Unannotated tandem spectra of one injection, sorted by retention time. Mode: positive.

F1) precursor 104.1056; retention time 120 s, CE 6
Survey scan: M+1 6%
103.0542/0.7, 104.0473/0.9, 104.1058/100.0

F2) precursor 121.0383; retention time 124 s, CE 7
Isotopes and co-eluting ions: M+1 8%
106.0639/1.1, 119.0801/2.4, 121.0385/100.0

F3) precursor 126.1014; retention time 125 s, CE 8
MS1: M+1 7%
110.0423/1.6, 124.0840/4.9, 126.1012/100.0

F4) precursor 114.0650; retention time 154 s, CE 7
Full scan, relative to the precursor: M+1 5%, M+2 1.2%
113.0696/1.7, 113.1059/19.9, 114.0647/100.0, 114.0915/15.1, 114.1277/3.2

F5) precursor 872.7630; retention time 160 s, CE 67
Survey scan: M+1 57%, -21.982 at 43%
105.1075/9.9, 107.0847/13.1, 109.0989/22.5, 124.9970/8.4, 145.0974/8.5, 147.1138/5.9, 184.0725/100.0, 227.1941/7.8, 262.0825/7.1, 308.1675/5.1

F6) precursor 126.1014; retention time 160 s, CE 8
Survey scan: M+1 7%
108.0460/1.3, 109.0260/2.2, 110.0423/1.1, 110.0569/3.3, 126.1015/100.0

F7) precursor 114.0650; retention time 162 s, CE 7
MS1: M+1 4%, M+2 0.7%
113.1062/13.2, 114.0651/100.0, 114.1007/7.8, 114.1349/0.6

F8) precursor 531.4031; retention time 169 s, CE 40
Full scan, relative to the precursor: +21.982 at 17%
104.9987/100.0, 113.1070/10.9, 114.0639/25.6, 115.0671/6.5, 119.0835/7.6, 121.0626/6.2, 133.0825/6.4, 147.0638/4.6, 153.0275/5.1, 284.2626/4.9

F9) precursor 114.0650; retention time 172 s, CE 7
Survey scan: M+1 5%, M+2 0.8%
114.0646/100.0, 114.1018/7.7, 114.1241/4.5, 114.2324/1.1

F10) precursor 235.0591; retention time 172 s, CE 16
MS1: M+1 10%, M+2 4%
102.0887/18.1, 110.0664/12.1, 110.1020/13.7, 129.0560/14.1, 146.0008/6.6, 187.0296/5.7, 192.0737/6.3, 194.1256/4.3, 217.0497/7.3, 235.0578/100.0

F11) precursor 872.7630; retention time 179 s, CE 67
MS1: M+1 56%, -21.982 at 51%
109.0982/37.7, 121.0995/56.6, 135.0782/29.7, 161.1273/28.4, 184.0720/100.0, 187.1106/28.3, 189.1700/38.7, 311.1214/26.2, 313.2628/23.4, 335.7308/46.3

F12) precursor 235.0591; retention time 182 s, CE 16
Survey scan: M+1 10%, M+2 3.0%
102.0919/14.9, 106.0825/21.7, 137.1301/15.8, 153.0909/9.6, 160.1309/9.3, 161.0256/8.8, 166.0538/10.7, 181.0719/9.3, 217.0451/22.0, 235.0604/100.0

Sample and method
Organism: Homo sapiens
Acquired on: Agilent 6550 QTOF
Material: follicular fluid
Clinical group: unexplained infertility
Method: HILIC positive mode
This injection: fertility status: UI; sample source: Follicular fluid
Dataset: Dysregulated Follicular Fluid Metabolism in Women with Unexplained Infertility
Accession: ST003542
